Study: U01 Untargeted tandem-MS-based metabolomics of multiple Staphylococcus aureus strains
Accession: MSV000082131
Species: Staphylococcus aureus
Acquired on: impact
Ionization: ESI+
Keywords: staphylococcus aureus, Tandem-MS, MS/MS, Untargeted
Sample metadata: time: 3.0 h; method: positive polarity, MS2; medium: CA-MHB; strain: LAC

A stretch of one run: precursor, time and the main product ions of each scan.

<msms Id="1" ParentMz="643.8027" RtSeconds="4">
<mz>602.028 603.032 582.025 232.985 425.443 540.010 368.032 519.013 402.781 319.090</mz>
<rel>100 41 35 33 27 25 25 24 23 21</rel>
</msms>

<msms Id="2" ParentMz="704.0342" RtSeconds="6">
<mz>644.000 645.008 602.041 602.010 196.978 619.990 496.348 465.878 685.999 447.018 543.044 515.811</mz>
<rel>100 18 17 13 8 7 6 6 6 5 5 5</rel>
</msms>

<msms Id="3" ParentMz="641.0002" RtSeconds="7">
<mz>602.026 603.031 393.962 619.958 341.138 396.957</mz>
<rel>100 77 36 33 30 28</rel>
</msms>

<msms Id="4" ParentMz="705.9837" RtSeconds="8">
<mz>644.006 705.987 645.009 602.028 485.977 341.025 603.012</mz>
<rel>100 20 16 12 5 4 4</rel>
</msms>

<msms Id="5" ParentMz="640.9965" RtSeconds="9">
<mz>602.020 518.017 351.260 386.015 393.992 540.011 175.948 566.122</mz>
<rel>100 27 22 18 17 17 16 15</rel>
</msms>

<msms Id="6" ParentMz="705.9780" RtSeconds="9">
<mz>644.008 705.984 602.018 645.047 622.036 599.052 643.898 678.789</mz>
<rel>100 19 11 9 8 5 4 4</rel>
</msms>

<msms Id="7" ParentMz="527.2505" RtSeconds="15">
<mz>191.076 164.028 150.009 177.024 120.000 219.081 164.919 256.817 244.868 130.083 235.916 147.110 180.000 200.856</mz>
<rel>100 23 20 18 14 13 12 11 10 10 10 10 9 8</rel>
</msms>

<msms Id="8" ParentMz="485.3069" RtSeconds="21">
<mz>244.164 147.111 131.116 485.306 355.198 226.153 245.166 242.148 208.098 86.094 129.100 354.211 225.121 130.083</mz>
<rel>100 19 17 16 15 14 14 12 10 9 8 7 7 6</rel>
</msms>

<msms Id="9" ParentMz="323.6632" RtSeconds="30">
<mz>244.165 147.111 130.084 127.085 129.101 104.050 155.078 175.087 102.052 84.043 173.091 84.078 245.168 226.152</mz>
<rel>100 61 51 46 41 40 40 31 30 28 22 22 20 16</rel>
</msms>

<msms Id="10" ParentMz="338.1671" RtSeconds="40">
<mz>286.151 241.128 258.154 199.107 130.048 112.085 102.053 84.042 269.125 157.106 227.100 259.157 148.057 287.151</mz>
<rel>100 93 85 42 41 29 25 24 21 21 21 19 17 16</rel>
</msms>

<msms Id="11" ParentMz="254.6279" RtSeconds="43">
<mz>110.069 195.113 84.044 111.072 167.116 95.058 181.102 209.101 86.099 227.108 125.068 86.084 156.074 138.066</mz>
<rel>100 33 16 12 11 9 9 9 9 9 8 7 6 6</rel>
</msms>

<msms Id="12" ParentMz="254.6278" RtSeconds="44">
<mz>110.069 195.111 167.116 111.072 83.060 122.069 227.113 125.069 136.089 181.109 98.055 156.074 169.054 124.037</mz>
<rel>100 39 14 13 11 9 9 8 8 8 6 6 6 6</rel>
</msms>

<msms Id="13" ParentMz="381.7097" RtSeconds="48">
<mz>136.073 120.078 110.069 156.075 129.100 215.138 165.102 240.133 239.149 130.048 91.053 119.047 276.132 242.081</mz>
<rel>100 62 37 31 29 28 23 17 16 15 14 12 11 11</rel>
</msms>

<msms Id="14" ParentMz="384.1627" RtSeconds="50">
<mz>120.079 165.100 136.073 130.048 276.133 259.106 241.081 242.080 84.043 198.084 173.127 189.086 181.059 102.052</mz>
<rel>100 33 32 29 20 18 15 15 14 10 10 9 9 9</rel>
</msms>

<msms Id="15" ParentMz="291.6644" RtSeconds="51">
<mz>129.100 240.133 215.137 84.043 222.122 84.078 139.085 195.112 129.064 254.146 130.103 212.101 167.079 241.136</mz>
<rel>100 45 41 23 13 12 10 9 9 8 7 6 6 6</rel>
</msms>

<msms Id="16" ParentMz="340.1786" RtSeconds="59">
<mz>110.069 266.123 155.090 323.145 305.136 288.110 249.096 147.074 227.102 244.127 287.124 306.124 248.113 221.101</mz>
<rel>100 70 62 53 52 48 38 18 17 16 16 16 15 15</rel>
</msms>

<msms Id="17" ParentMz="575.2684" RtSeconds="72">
<mz>244.091 373.134 133.059 216.096 356.107 215.138 486.219 198.085 197.127 245.092 328.112 227.101 241.081 374.136</mz>
<rel>100 62 45 15 15 15 13 12 11 11 10 10 10 9</rel>
</msms>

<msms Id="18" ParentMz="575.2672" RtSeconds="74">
<mz>244.092 373.134 133.058 216.096 215.137 227.101 356.109 217.132 197.127 198.086 374.138 243.134 245.094 428.212</mz>
<rel>100 72 41 26 24 20 18 16 16 16 16 14 13 13</rel>
</msms>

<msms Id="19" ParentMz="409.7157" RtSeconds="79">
<mz>129.101 188.068 240.133 339.199 195.112 120.080 129.059 222.121 106.047 201.120 139.082 209.089 258.142 183.145</mz>
<rel>100 47 43 19 17 17 15 15 15 14 13 13 12 12</rel>
</msms>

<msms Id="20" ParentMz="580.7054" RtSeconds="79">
<mz>201.122 147.073 262.102 229.116 130.047 156.101 202.125 227.065 245.081 282.109 102.052 256.092 185.056 199.072</mz>
<rel>100 18 17 16 14 13 12 10 10 9 9 9 8 8</rel>
</msms>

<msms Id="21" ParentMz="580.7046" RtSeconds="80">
<mz>201.121 147.073 262.102 130.047 245.075 229.118 254.110 185.052 156.100 256.090 282.107 181.057 227.064 202.124</mz>
<rel>100 19 15 15 12 9 9 8 8 8 7 7 7 7</rel>
</msms>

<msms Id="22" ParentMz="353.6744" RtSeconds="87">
<mz>127.085 147.111 130.084 260.197 201.122 233.093 245.074 104.050 199.069 129.101 188.073 181.059 217.080 261.090</mz>
<rel>100 72 62 51 40 37 35 34 30 30 24 23 22 20</rel>
</msms>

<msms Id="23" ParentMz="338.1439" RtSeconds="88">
<mz>245.075 217.080 181.059 199.070 227.063 130.047 102.052 148.059 84.041 187.106 157.096 155.081 110.069 173.092</mz>
<rel>100 94 90 88 77 56 54 42 32 28 24 17 14 13</rel>
</msms>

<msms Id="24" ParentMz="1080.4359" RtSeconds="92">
<mz>1080.436 579.226 819.335 934.369 492.191 502.210 262.101 852.323 672.287 801.325 1062.430 589.252 484.203 708.264</mz>
<rel>100 17 17 13 12 11 11 10 10 8 8 7 7 7</rel>
</msms>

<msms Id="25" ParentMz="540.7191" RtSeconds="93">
<mz>201.122 147.074 130.048 262.102 229.118 185.054 245.074 199.070 156.100 256.089 217.082 202.124 189.084 227.063</mz>
<rel>100 20 16 15 14 13 13 12 12 11 10 9 8 8</rel>
</msms>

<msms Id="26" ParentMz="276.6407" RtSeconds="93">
<mz>110.068 120.078 227.111 186.090 185.090 139.084 231.110 167.081 128.070 209.100 111.071 166.062 169.133 121.086</mz>
<rel>100 42 19 12 12 10 10 9 9 9 8 8 8 7</rel>
</msms>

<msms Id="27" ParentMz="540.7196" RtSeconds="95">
<mz>201.122 245.075 130.048 331.159 286.139 217.077 185.054 229.118 262.101 213.084 141.099 199.070 202.120 300.119</mz>
<rel>100 22 21 17 15 15 15 15 14 11 11 11 10 10</rel>
</msms>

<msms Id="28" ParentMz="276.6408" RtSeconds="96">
<mz>110.069 120.080 227.114 185.090 139.084 167.081 169.133 128.070 93.042 223.153 231.110</mz>
<rel>100 16 11 9 8 8 7 6 6 6 5</rel>
</msms>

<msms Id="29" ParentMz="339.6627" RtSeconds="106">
<mz>235.081 304.103 190.060 217.071 322.111 236.087 305.106 193.071 189.075 130.048 294.119 147.075 84.043 110.067</mz>
<rel>100 47 24 24 20 15 11 11 10 9 8 8 7 6</rel>
</msms>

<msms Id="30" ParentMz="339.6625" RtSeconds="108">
<mz>235.081 304.104 190.059 322.112 217.073 236.087 294.118 189.071 193.071 165.074 147.072 130.047 199.071 218.058</mz>
<rel>100 42 22 21 17 13 11 10 8 7 7 7 6 5</rel>
</msms>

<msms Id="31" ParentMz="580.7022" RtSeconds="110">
<mz>201.122 256.090 130.047 185.054 262.102 229.118 228.095 147.075 245.077 199.068 227.065 355.159 484.198 202.124</mz>
<rel>100 41 39 34 33 29 26 25 25 19 19 18 18 15</rel>
</msms>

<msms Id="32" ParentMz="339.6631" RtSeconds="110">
<mz>235.081 304.102 322.113 193.068 217.074 294.120 190.058 130.047 199.071 236.086 207.085 129.100 218.071 147.073</mz>
<rel>100 33 28 20 18 16 14 11 10 9 7 7 7 7</rel>
</msms>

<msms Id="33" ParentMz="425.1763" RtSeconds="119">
<mz>203.100 245.075 231.095 346.123 134.042 227.063 251.137 328.112 217.082 199.069 84.042 181.061 102.052 204.104</mz>
<rel>100 74 66 61 46 42 24 22 21 19 18 16 16 16</rel>
</msms>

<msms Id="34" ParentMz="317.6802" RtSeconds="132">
<mz>129.100 136.073 130.048 227.102 244.128 173.126 119.049 147.075 91.052 84.078 210.158 292.165 247.142 256.164</mz>
<rel>100 59 41 33 31 27 18 17 17 16 13 11 9 9</rel>
</msms>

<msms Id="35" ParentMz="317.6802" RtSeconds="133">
<mz>129.100 136.073 244.128 227.101 119.047 130.048 91.053 256.162 210.158 137.076 84.079 147.074 173.128 275.138</mz>
<rel>100 83 44 40 21 20 19 18 18 17 16 16 14 12</rel>
</msms>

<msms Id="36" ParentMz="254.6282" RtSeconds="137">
<mz>110.070 84.043 227.112 83.060 209.103 122.069 111.070 178.131 93.044 143.119 121.038 120.080 95.056 181.117</mz>
<rel>100 29 21 9 8 7 7 6 6 6 6 6 5 5</rel>
</msms>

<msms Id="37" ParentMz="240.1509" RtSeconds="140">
<mz>110.069 178.131 235.118 95.058 166.059 111.073 234.124 86.094</mz>
<rel>100 19 15 10 9 7 6 5</rel>
</msms>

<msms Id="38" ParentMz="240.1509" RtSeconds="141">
<mz>110.069 178.132 166.059 235.118 234.121 190.131 156.077 111.076 83.056 86.095 95.062 158.011 161.110 136.080</mz>
<rel>100 26 21 16 13 12 10 8 7 7 5 5 4 4</rel>
</msms>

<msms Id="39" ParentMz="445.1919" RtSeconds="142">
<mz>130.047 102.053 183.148 147.074 241.081 142.085 316.183 211.142 342.180 258.106 201.106 84.041 104.050 229.100</mz>
<rel>100 56 54 46 44 42 25 22 19 16 15 15 14 12</rel>
</msms>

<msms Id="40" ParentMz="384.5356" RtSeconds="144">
<mz>110.069 266.123 155.091 259.134 235.117 363.176 249.097 207.122 217.116 237.124 315.151 183.148 101.068 84.042</mz>
<rel>100 62 51 34 32 31 27 18 18 18 13 13 12 9</rel>
</msms>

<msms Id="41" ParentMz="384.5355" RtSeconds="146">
<mz>110.069 266.123 155.091 259.133 363.176 235.117 249.097 207.122 217.117 237.124 315.151 183.147 101.068 345.166</mz>
<rel>100 76 55 34 32 32 30 23 22 16 14 13 11 11</rel>
</msms>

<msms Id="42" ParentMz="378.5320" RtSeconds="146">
<mz>136.074 233.128 235.142 116.070 147.107 284.130 141.099 226.155 127.085 86.094 137.077 244.164 266.071 155.083</mz>
<rel>100 24 21 13 9 9 8 8 8 7 7 7 7 7</rel>
</msms>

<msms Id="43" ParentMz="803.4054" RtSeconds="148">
<mz>314.169 576.299 576.802 217.117 215.137 419.720 577.303 315.171 266.123 363.179 628.296 420.219 573.312 468.244</mz>
<rel>100 80 58 25 22 19 18 17 14 11 11 10 9 8</rel>
</msms>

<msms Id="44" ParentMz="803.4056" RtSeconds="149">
<mz>314.169 576.301 576.802 217.116 215.137 419.720 363.176 577.304 266.124 315.172 573.314 628.294 420.220 468.244</mz>
<rel>100 70 46 24 23 18 16 15 15 15 9 9 8 8</rel>
</msms>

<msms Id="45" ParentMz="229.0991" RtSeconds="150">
<mz>181.095 125.068 182.099 153.099</mz>
<rel>100 45 15 11</rel>
</msms>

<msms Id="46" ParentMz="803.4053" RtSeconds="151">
<mz>314.170 576.301 576.800 217.117 577.305 215.137 315.171 419.718 363.176 266.122 628.294 573.317 420.218 405.717</mz>
<rel>100 75 42 23 21 18 17 13 12 12 9 9 8 7</rel>
</msms>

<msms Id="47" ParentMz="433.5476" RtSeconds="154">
<mz>388.168 285.101 217.117 221.103 310.141 413.158 110.069 332.652 349.161 363.177 235.118 278.142 266.123 207.123</mz>
<rel>100 92 87 82 75 74 63 54 51 41 40 36 36 34</rel>
</msms>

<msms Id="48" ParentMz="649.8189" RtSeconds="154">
<mz>314.169 217.117 388.168 315.172 413.160 285.100 493.237 649.818 363.176 304.147 235.118 573.312 349.160 647.277</mz>
<rel>100 53 25 16 15 13 10 10 10 9 9 9 8 8</rel>
</msms>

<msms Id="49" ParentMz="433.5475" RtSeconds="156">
<mz>221.102 388.167 110.069 217.117 285.101 310.140 413.159 388.669 235.118 363.178 349.161 278.140 332.652 266.123</mz>
<rel>100 97 84 82 81 81 66 65 55 47 46 43 43 40</rel>
</msms>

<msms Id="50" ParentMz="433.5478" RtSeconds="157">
<mz>217.117 285.099 388.168 110.070 310.141 221.101 413.159 235.115 349.159 332.651 278.141 356.167 388.667 363.178</mz>
<rel>100 97 97 95 93 84 79 55 54 53 45 45 44 41</rel>
</msms>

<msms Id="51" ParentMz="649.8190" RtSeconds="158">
<mz>314.170 217.117 459.242 388.165 413.162 285.099 261.145 235.117 181.096 315.175 199.105 363.176 493.236 649.818</mz>
<rel>100 62 32 21 17 15 14 13 13 13 13 12 11 11</rel>
</msms>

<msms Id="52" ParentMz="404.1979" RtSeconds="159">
<mz>136.060 129.100 110.070 143.116 248.161 127.084 175.090 156.078 199.072 376.118 86.092 188.072 217.081 227.068</mz>
<rel>100 75 33 31 30 27 27 23 22 20 20 19 19 18</rel>
</msms>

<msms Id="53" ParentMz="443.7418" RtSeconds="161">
<mz>235.118 217.116 363.176 314.169 391.172 207.122 166.059 236.121 266.124 110.069 276.107 364.180 339.202 208.107</mz>
<rel>100 66 42 27 16 14 13 13 11 10 10 10 8 8</rel>
</msms>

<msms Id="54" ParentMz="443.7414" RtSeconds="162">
<mz>235.117 217.116 363.177 195.075 213.084 314.170 167.080 241.081 166.059 203.138 391.170 236.120 110.070 86.092</mz>
<rel>100 61 46 31 28 26 24 22 22 21 19 19 19 17</rel>
</msms>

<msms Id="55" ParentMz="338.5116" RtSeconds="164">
<mz>110.068 244.163 130.084 147.110 129.100 120.079 84.042 231.118 249.132 110.091 159.089 266.161 186.122 84.077</mz>
<rel>100 55 36 28 25 17 16 15 14 14 13 13 11 11</rel>
</msms>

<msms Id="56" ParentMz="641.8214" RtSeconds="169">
<mz>314.170 217.117 269.105 397.164 380.171 363.177 235.117 315.172 485.240 380.670 266.124 573.312 631.278 641.820</mz>
<rel>100 61 28 24 21 20 18 17 9 9 8 8 7 7</rel>
</msms>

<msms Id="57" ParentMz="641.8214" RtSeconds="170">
<mz>314.169 217.117 269.105 397.164 380.170 363.177 235.118 315.172 485.238 573.311 266.122 631.279 380.671 218.119</mz>
<rel>100 64 29 24 20 18 18 18 10 10 9 8 8 7</rel>
</msms>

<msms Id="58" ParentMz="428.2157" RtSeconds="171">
<mz>269.105 110.069 397.163 380.169 217.117 266.122 235.117 363.176 166.059 197.127 302.144 155.090 241.111 324.654</mz>
<rel>100 56 55 48 47 46 45 44 32 30 28 26 24 24</rel>
</msms>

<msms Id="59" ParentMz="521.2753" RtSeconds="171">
<mz>245.111 201.121 129.100 229.116 259.091 197.127 394.157 217.117 241.080 443.212 246.115 102.052 358.160 242.184</mz>
<rel>100 42 37 26 24 19 17 13 12 12 12 11 9 9</rel>
</msms>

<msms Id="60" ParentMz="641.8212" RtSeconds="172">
<mz>314.168 217.117 269.105 397.164 380.169 315.172 235.117 363.177 485.239 631.278 266.124 259.089 641.818 366.170</mz>
<rel>100 74 32 23 21 19 18 16 11 9 9 8 8 8</rel>
</msms>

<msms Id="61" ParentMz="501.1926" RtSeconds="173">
<mz>197.116 259.077 241.068 148.050 102.047 130.041 225.111 84.038 213.076 198.119 195.064 86.089 354.147 167.073</mz>
<rel>100 62 57 34 33 28 22 14 10 10 9 8 7 7</rel>
</msms>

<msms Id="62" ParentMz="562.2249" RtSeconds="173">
<mz>183.138 316.168 211.132 219.067 217.105 171.066 247.060 231.084 219.121 203.091 344.109 184.141 317.172 212.134</mz>
<rel>100 61 54 31 29 21 20 15 12 12 12 10 9 7</rel>
</msms>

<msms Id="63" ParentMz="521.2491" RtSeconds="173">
<mz>245.099 217.105 129.093 201.110 259.078 229.106 197.117 110.064 394.135 244.079 244.112 133.049 226.142 241.068</mz>
<rel>100 67 54 38 30 25 19 19 18 17 13 12 11 11</rel>
</msms>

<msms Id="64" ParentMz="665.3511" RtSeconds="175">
<mz>203.091 300.139 229.106 435.201 136.067 463.193 201.111 301.142 204.094 366.147 230.109 207.103 215.125 272.143</mz>
<rel>100 64 64 19 16 12 10 9 8 7 7 7 6 4</rel>
</msms>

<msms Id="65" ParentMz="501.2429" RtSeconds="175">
<mz>197.117 259.077 241.067 148.051 102.047 130.041 225.110 213.074 84.038 86.090 198.121 242.073 244.115 260.082</mz>
<rel>100 66 52 42 35 29 24 17 14 11 11 9 8 8</rel>
</msms>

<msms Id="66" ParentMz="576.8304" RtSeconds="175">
<mz>314.154 217.107 363.157 266.109 428.189 235.105 331.143 315.150 155.082 500.207 573.283 575.252 245.115 419.696</mz>
<rel>100 71 38 36 32 29 23 19 17 14 12 11 11 11</rel>
</msms>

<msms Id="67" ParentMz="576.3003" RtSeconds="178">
<mz>314.169 217.118 428.212 363.176 235.118 266.124 331.159 245.126 110.069 315.170 155.091 226.116 259.134 573.312</mz>
<rel>100 85 47 40 36 35 30 22 18 18 17 17 16 13</rel>
</msms>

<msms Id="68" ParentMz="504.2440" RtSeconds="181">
<mz>217.134 244.128 197.127 233.095 102.053 302.155 147.075 245.128 129.101 110.069 243.133 172.115 259.095 157.096</mz>
<rel>100 83 66 37 35 35 33 30 30 25 24 24 23 21</rel>
</msms>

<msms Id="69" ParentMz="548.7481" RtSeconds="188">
<mz>229.153 241.081 369.139 258.106 243.106 226.080 213.085 195.074 483.181 244.091 240.096 230.156 101.069 337.112</mz>
<rel>100 34 25 18 17 17 16 15 15 14 13 13 13 12</rel>
</msms>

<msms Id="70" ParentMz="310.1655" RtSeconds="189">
<mz>244.165 217.131 120.078 147.111 130.084 129.100 226.153 84.078 300.168 104.050 245.166 245.127 218.136 251.117</mz>
<rel>100 55 49 48 32 26 24 19 18 14 11 10 7 7</rel>
</msms>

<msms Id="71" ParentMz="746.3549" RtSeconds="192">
<mz>746.360 244.166 682.362 217.134 683.365 488.291 226.156 259.078 245.166 475.205 245.135 356.128 218.137 147.111</mz>
<rel>100 49 44 30 16 9 9 9 6 6 5 5 4 4</rel>
</msms>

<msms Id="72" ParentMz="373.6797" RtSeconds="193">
<mz>244.166 167.082 195.076 217.134 147.112 264.133 178.049 120.079 226.156 130.082 129.101 206.106 196.081 245.129</mz>
<rel>100 92 88 51 43 31 31 20 20 20 16 15 13 12</rel>
</msms>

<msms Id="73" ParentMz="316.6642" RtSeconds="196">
<mz>188.068 129.100 302.147 127.085 130.064 84.077 205.096 110.070 146.057 159.090 303.153 86.094 170.058 120.080</mz>
<rel>100 100 94 49 40 35 35 31 29 27 19 16 15 14</rel>
</msms>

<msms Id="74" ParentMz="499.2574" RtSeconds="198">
<mz>217.116 474.208 346.150 363.176 314.170 446.212 191.079 110.070 475.212 266.124 181.095 318.157 347.151 218.119</mz>
<rel>100 99 54 50 46 27 27 25 24 20 13 12 11 10</rel>
</msms>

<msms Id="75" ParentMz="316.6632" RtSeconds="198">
<mz>188.069 302.149 129.101 146.058 127.084 86.095 159.090 84.076 205.097 130.063 120.079 110.070 170.057 144.078</mz>
<rel>100 57 55 32 28 25 25 19 18 17 16 15 15 12</rel>
</msms>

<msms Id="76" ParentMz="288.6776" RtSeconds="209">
<mz>110.069 178.132 223.154 116.068 251.148 179.134 224.156 95.058 206.127 138.064 111.071</mz>
<rel>100 55 48 18 14 10 7 7 6 6 5</rel>
</msms>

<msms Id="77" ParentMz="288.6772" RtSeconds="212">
<mz>110.069 178.132 223.154 116.068 251.148 224.157 179.135 206.127 111.071 95.059</mz>
<rel>100 60 51 19 17 9 8 7 7 5</rel>
</msms>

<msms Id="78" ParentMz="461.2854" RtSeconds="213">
<mz>229.153 157.095 223.155 110.069 183.147 205.099 251.149 230.156 211.141 245.126 217.131 178.133 129.101 224.157</mz>
<rel>100 29 22 19 17 15 12 12 9 6 6 6 5 4</rel>
</msms>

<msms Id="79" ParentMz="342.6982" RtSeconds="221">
<mz>215.137 243.132 213.086 86.094 216.140 230.112 102.052 197.127 244.135 183.148 133.058 185.164 170.116</mz>
<rel>100 76 25 17 17 16 14 11 9 7 6 5 4</rel>
</msms>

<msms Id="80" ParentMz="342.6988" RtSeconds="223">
<mz>215.138 243.132 213.086 183.145 86.093 102.052 244.136 197.127 110.070 230.115 216.138 140.141 130.063 84.079</mz>
<rel>100 69 19 14 13 11 11 9 9 8 7 6 5 5</rel>
</msms>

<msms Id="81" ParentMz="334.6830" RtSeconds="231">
<mz>201.122 167.080 156.100 229.152 212.102 184.105 141.100 309.143 195.074 125.069 239.138 183.147 202.126 86.094</mz>
<rel>100 57 43 41 34 29 26 23 22 19 15 10 10 9</rel>
</msms>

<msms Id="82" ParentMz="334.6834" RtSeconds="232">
<mz>201.122 167.080 156.100 212.101 229.152 184.104 195.075 125.069 309.144 239.137 120.079 141.100 86.094 230.155</mz>
<rel>100 62 54 49 43 24 23 20 18 17 17 15 13 13</rel>
</msms>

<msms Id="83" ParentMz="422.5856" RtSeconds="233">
<mz>226.118 359.191 262.138 129.100 198.123 199.108 136.073 110.071 215.138 115.083 217.130 183.146 147.109 102.052</mz>
<rel>100 94 63 63 44 41 40 40 36 31 31 30 27 25</rel>
</msms>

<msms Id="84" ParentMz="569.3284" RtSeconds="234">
<mz>359.191 226.117 262.138 468.244 519.794 243.133 339.201 197.127 520.294 147.111 198.122 169.131 371.192 360.194</mz>
<rel>100 74 40 35 32 26 24 22 21 21 19 19 18 18</rel>
</msms>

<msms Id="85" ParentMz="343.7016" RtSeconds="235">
<mz>214.128 169.107 186.133 197.101 112.085 155.080 127.085 229.153 217.132 311.180 157.106 154.096 215.131 140.080</mz>
<rel>100 90 53 47 40 29 25 25 24 17 16 11 11 10</rel>
</msms>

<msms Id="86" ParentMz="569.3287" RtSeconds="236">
<mz>230.112 226.117 468.244 339.201 213.085 231.114 169.132 198.122 469.244 197.126 133.058 227.118 359.191 243.134</mz>
<rel>100 32 27 19 17 10 9 8 7 6 5 5 5 5</rel>
</msms>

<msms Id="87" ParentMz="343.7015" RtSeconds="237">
<mz>214.128 169.106 186.133 197.102 155.080 229.151 112.085 217.131 127.085 120.078 157.106 311.181 154.095 215.129</mz>
<rel>100 90 51 48 36 34 34 29 28 18 18 18 15 15</rel>
</msms>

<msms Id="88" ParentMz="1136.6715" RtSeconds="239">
<mz>1136.670 907.563 908.567 680.399 808.498 468.247 581.328 730.357 909.506 681.400 339.201 226.117 695.407 731.362</mz>
<rel>100 22 11 9 7 6 6 5 5 4 3 3 3 3</rel>
</msms>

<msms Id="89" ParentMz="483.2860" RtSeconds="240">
<mz>215.137 183.147 211.142 308.195 409.246 391.233 230.111 195.111 312.191 216.141 199.106 155.080 126.054 294.178</mz>
<rel>100 34 33 22 15 12 10 10 9 8 8 8 7 7</rel>
</msms>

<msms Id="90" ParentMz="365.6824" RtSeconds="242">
<mz>167.080 244.164 147.111 217.131 120.079 129.100 130.083 226.153 245.167 122.058 245.131 110.068 168.084 195.071</mz>
<rel>100 81 40 39 20 16 16 15 11 8 8 7 6 5</rel>
</msms>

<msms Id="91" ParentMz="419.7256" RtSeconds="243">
<mz>155.080 230.112 217.132 183.147 337.221 245.127 213.086 252.133 240.169 399.201 127.084 365.216 120.079 133.058</mz>
<rel>100 84 66 61 46 37 34 31 23 20 18 14 11 10</rel>
</msms>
